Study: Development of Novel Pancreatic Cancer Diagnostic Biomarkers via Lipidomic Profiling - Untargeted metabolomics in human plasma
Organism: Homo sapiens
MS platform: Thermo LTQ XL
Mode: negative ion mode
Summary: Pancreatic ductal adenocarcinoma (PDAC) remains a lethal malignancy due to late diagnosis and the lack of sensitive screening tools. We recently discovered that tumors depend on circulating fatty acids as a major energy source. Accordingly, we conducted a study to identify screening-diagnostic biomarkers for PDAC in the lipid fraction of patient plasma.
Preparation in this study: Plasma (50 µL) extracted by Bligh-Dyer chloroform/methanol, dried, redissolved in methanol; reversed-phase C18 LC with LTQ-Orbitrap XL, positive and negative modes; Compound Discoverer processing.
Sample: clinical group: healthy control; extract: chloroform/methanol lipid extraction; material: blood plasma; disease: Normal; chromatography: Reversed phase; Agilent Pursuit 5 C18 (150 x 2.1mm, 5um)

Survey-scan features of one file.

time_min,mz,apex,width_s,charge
17.95,288.9,1.6e5,5,-
17.95,273.0,9.5e4,4,-
17.96,175.0,7.6e5,12,-
17.96,148.9,1.9e5,7,-
17.96,216.9,1.2e5,13,-
17.96,278.9,9.8e4,4,-
17.96,304.9,9.5e4,6,-
17.96,166.9,7.7e4,23,-
17.96,262.9,7.5e4,2,-
17.96,150.9,7.2e4,4,-
17.96,191.9,6.2e4,17,-
18.00,164.9,2.5e5,24,-
18.10,119.9,1.2e5,63,-
18.10,147.0,1.2e5,63,-
18.10,154.9,7.0e4,34,-
18.20,92.9,6.3e4,71,-
18.21,121.9,3.1e4,6,-
18.26,344.0,1.6e5,50,-
18.26,91.0,7.0e4,13,-
18.33,121.9,3.1e4,3,-
18.38,94.9,6.7e4,79,-
18.72,91.0,1.0e5,7,-
18.85,91.0,9.5e4,4,-
19.44,166.9,4.1e4,11,-
19.69,91.0,1.9e5,4,-
19.84,166.9,4.5e4,18,-
